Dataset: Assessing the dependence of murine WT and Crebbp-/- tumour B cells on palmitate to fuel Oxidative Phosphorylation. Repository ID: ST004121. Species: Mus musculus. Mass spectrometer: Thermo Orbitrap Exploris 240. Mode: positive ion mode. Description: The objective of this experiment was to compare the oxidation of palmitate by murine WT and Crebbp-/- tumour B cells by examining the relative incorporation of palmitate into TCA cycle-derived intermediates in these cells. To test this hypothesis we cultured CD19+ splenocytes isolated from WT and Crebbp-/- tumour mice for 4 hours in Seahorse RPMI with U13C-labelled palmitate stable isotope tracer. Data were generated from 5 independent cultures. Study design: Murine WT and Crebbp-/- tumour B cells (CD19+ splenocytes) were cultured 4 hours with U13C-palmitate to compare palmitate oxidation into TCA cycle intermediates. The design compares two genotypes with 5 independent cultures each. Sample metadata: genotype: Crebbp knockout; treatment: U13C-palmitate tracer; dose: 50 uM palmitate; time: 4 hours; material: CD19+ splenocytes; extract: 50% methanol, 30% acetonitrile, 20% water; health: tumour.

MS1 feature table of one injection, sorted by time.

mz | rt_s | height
225.148 | 157 | 7.8e4
268.154 | 157 | 7.7e4
229.143 | 157 | 7.6e4
289.139 | 157 | 7.4e4
197.117 | 157 | 7.2e4
304.212 | 158 | 1.2e6
509.185 | 158 | 8.3e5
139.050 | 158 | 7.1e5
203.139 | 158 | 6.9e5
340.358 | 158 | 5.9e5
315.301 | 158 | 3.3e5
86.060 | 158 | 3.1e5
113.071 | 158 | 3.1e5
302.196 | 158 | 3.1e5
252.109 | 158 | 2.6e5
342.373 | 158 | 2.5e5
258.170 | 158 | 2.0e5
505.222 | 158 | 1.6e5
210.113 | 158 | 1.4e5
173.092 | 158 | 1.1e5
181.122 | 158 | 9.1e4
290.123 | 159 | 2.1e5
168.066 | 159 | 1.3e5
246.170 | 160 | 8.7e5
203.150 | 160 | 2.2e5
98.071 | 160 | 1.2e6
103.087 | 160 | 8.9e5
101.071 | 160 | 2.5e5
280.121 | 160 | 2.4e5
176.092 | 160 | 1.1e5
168.113 | 160 | 5.9e4
316.304 | 160 | 5.6e4
212.088 | 161 | 2.7e5
213.101 | 161 | 9.7e4
126.103 | 161 | 9.0e4
212.083 | 162 | 7.1e4
244.154 | 162 | 5.4e4
95.061 | 163 | 9.8e5
194.085 | 163 | 8.2e5
150.113 | 163 | 2.3e5
